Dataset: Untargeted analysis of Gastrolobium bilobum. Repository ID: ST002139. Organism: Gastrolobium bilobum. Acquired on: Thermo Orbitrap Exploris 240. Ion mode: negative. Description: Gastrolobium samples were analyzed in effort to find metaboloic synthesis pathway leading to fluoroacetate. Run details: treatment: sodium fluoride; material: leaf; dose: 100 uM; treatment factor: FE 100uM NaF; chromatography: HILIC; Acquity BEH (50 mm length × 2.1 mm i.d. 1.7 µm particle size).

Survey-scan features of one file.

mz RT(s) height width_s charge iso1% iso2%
168.041 25 2.1e5 1 - - -
249.922 25 2.0e5 7 - - -
326.073 25 1.4e5 1 - - -
385.848 25 1.4e5 7 - - -
316.921 25 1.3e5 7 - - -
209.949 25 1.2e5 6 - - -
60.475 25 1.1e5 1 - - -
290.908 25 8.4e4 2 - - -
163.897 25 8.3e4 2 - - -
226.869 25 5.3e4 1 - - -
382.840 25 2.9e5 1 - - -
159.887 25 2.0e5 6 - - -
290.070 25 1.3e5 7 - - -
252.916 25 1.1e5 2 - - -
352.992 25 9.2e4 2 - - -
377.919 25 9.2e4 1 - - -
402.838 25 6.4e4 1 - - -
394.172 25 5.6e4 1 - - -
161.082 25 1.2e5 2 - - -
246.927 25 1.1e5 1 - - -
211.921 25 1.0e5 1 - - -
242.907 25 9.2e4 4 - - -
337.949 25 2.1e5 1 - - -
247.899 25 2.1e5 6 - - -
163.912 25 1.9e5 6 - - -
339.985 25 1.1e5 1 - - -
228.905 25 7.1e4 2 - - -
248.900 25 6.5e4 1 - - -
246.865 25 5.5e4 2 - - -
225.870 25 5.2e4 2 - - -
246.895 26 4.0e5 7 - - -
149.914 26 2.9e5 5 - - -
193.911 26 1.8e5 5 - - -
188.904 26 1.7e5 6 - - -
164.938 26 1.3e5 6 - - -
174.041 26 1.2e5 1 - - -
224.871 26 1.2e5 1 - - -
184.032 26 8.2e4 2 - - -
343.922 26 1.4e5 2 - - -
226.909 26 1.3e5 7 - - -
404.938 26 1.3e5 1 - - -
416.820 26 9.6e4 5 - - -
452.203 26 7.0e4 2 - - -
279.927 26 7.0e4 1 - - -
332.884 26 6.5e4 1 - - -
247.918 26 2.9e5 8 - - -
206.910 26 2.4e5 3 - - -
283.902 26 1.4e5 4 - - -
251.890 26 1.2e5 5 - - -
220.927 26 9.6e4 6 - - -
281.943 26 8.5e4 1 - - -
227.055 26 1.8e5 2 - - -
186.906 26 3.1e5 6 - - -
405.037 26 1.5e5 4 - - -
293.943 26 1.2e5 1 - - -
280.908 26 8.8e4 1 - - -
260.897 26 4.6e5 6 - - -
323.953 26 1.5e5 3 - - -
301.891 26 1.3e5 4 - - -
245.984 26 1.3e5 4 - - -
219.919 26 1.2e5 1 - - -
191.056 26 9.9e4 2 - - -
274.872 26 9.5e4 2 - - -
202.073 26 1.2e5 2 - - -
317.927 26 9.5e4 2 - - -
325.184 26 9.3e4 1 - - -
50.022 26 8.2e4 1 - - -
324.947 26 7.6e4 1 - - -
322.950 27 3.4e5 1 - - -
345.975 27 1.8e5 2 - - -
121.030 27 9.4e4 2 - - -
162.914 27 6.3e5 6 - - -
259.878 27 4.6e5 7 - - -
234.062 27 4.1e5 1 - - -
227.059 27 1.9e5 2 - - -
127.076 27 1.5e5 1 - - -
60.475 27 9.4e4 1 - - -
231.943 27 5.4e5 8 - - -
245.903 27 5.3e5 7 - - -
62.985 27 4.4e5 6 - - -
266.912 27 2.8e5 6 - - -
173.046 27 1.6e5 4 - - -
270.991 27 1.5e5 1 - - -
253.989 27 1.3e5 2 - - -
320.074 27 1.2e5 2 - - -
66.010 27 9.9e4 3 - - -
191.020 27 8.7e4 1 - - -
236.909 27 8.3e4 1 - - -
278.865 27 3.6e5 5 - - -
222.830 27 8.0e4 1 - - -
338.875 27 1.6e5 4 - - -
313.935 27 1.3e5 5 - - -
60.475 27 9.7e4 1 - - -
360.915 27 8.8e4 3 - - -
201.906 27 6.1e4 1 - - -
396.151 27 7.0e5 1 - - -
304.087 27 3.7e5 3 - - -
258.902 27 2.4e5 6 - - -
177.908 27 1.4e5 6 - - -
253.889 27 1.1e5 1 - - -
